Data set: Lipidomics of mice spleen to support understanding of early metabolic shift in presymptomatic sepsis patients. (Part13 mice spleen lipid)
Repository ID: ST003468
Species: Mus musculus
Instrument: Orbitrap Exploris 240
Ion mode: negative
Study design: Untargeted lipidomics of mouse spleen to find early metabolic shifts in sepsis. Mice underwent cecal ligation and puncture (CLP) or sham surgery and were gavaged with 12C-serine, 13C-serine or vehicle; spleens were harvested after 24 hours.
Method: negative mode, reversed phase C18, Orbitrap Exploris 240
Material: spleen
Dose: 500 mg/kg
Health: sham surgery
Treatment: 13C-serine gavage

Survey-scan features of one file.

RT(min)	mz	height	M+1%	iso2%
8.37	1008.149	1.4e5	-	-
8.39	896.152	2.3e5	53	19
8.39	929.132	1.4e5	-	-
8.41	257.819	2.2e5	-	-
8.41	931.137	1.7e5	60	-
8.41	1007.150	1.6e5	-	-
8.41	992.072	1.5e5	86	74
8.41	871.570	1.4e5	56	-
8.42	1009.148	1.1e5	60	36
8.43	221.842	5.8e5	-	-
8.43	817.157	2.2e5	79	61
8.44	776.521	2.0e5	52	-
8.44	933.128	1.2e5	-	-
8.45	255.822	2.5e5	-	-
8.45	727.107	1.2e5	69	62
8.46	840.575	3.8e5	50	17
8.47	219.845	8.5e5	-	-
8.47	790.536	4.1e5	56	16
8.47	836.542	3.5e5	54	20
8.51	762.565	2.3e5	48	14
8.51	808.510	1.3e5	53	-
8.53	953.122	2.3e5	92	81
8.53	1097.086	2.1e5	86	90
8.53	840.515	2.1e5	64	25
8.53	902.483	1.4e5	52	24
8.54	1107.980	2.2e5	65	62
8.54	263.889	1.7e5	-	-
8.54	1105.982	1.5e5	96	-
8.54	1116.011	1.4e5	90	99
8.61	205.840	4.9e5	-	-
8.61	207.837	4.8e5	-	-
8.61	209.834	1.8e5	-	-
8.62	722.513	1.9e5	54	-
8.68	880.566	2.5e5	57	18
8.68	942.538	1.5e5	50	18
8.70	1027.071	1.4e5	-	-
8.71	748.528	8.7e5	49	14
8.71	743.139	3.3e5	65	54
8.71	1009.145	1.1e5	55	28
8.73	947.181	2.5e5	79	71
8.73	1028.067	1.6e5	70	-
8.73	1007.146	1.4e5	-	-
8.74	1026.071	1.6e5	-	-
8.76	217.866	2.7e5	-	-
8.76	221.889	1.4e5	-	-
8.76	303.939	1.4e5	-	-
8.76	219.892	1.3e5	-	-
8.76	352.853	1.3e5	-	-
8.77	869.165	1.2e5	-	-
8.81	709.551	2.6e5	41	11
8.82	778.560	4.4e5	50	-
8.84	906.584	3.6e5	55	-
8.84	261.892	2.8e5	-	-
8.84	816.575	2.2e5	48	-
8.84	766.537	2.1e5	-	-
8.85	764.523	4.0e5	52	-
8.85	913.581	3.5e5	52	18
8.85	968.554	2.0e5	51	26
8.87	740.523	4.2e5	46	16
8.87	1036.541	1.2e5	60	24
8.89	798.544	2.1e5	-	-
8.89	223.840	1.2e5	-	-
8.91	308.908	1.5e5	-	-
8.92	803.105	1.4e5	-	-
8.93	492.109	3.0e5	-	-
8.93	804.105	1.3e5	-	-
8.93	799.547	1.2e5	37	-
8.94	893.154	3.4e5	80	73
8.94	775.548	2.1e5	-	-
8.94	805.104	1.1e5	-	-
8.95	502.137	3.8e5	32	66
8.95	494.106	2.3e5	-	-
8.95	1013.088	2.2e5	100	102
8.95	1131.134	1.8e5	-	-
8.95	1050.416	1.7e5	47	-
8.95	930.622	1.3e5	60	-
8.95	989.449	1.1e5	54	-
8.96	792.506	2.2e5	-	-
8.97	820.479	2.6e5	45	17
8.97	807.485	2.2e5	-	-
8.97	995.076	2.0e5	-	-
8.97	781.475	1.4e5	-	-
8.97	856.494	1.3e5	57	-
8.97	782.470	1.2e5	39	-
8.98	920.457	5.4e5	48	16
8.98	1446.033	2.9e5	85	48
8.98	421.226	2.3e5	26	-
8.98	867.435	1.8e5	-	-
8.98	1132.133	1.7e5	93	-
8.98	922.577	1.7e5	-	-
8.98	874.462	1.3e5	61	-
8.99	858.487	4.5e5	55	15
8.99	982.428	2.5e5	47	25
8.99	491.359	2.2e5	-	-
8.99	996.081	2.2e5	86	-
8.99	806.474	2.0e5	-	-
8.99	884.491	2.0e5	-	-
8.99	868.442	1.8e5	60	38
8.99	842.456	1.6e5	54	-
8.99	864.613	1.5e5	-	-
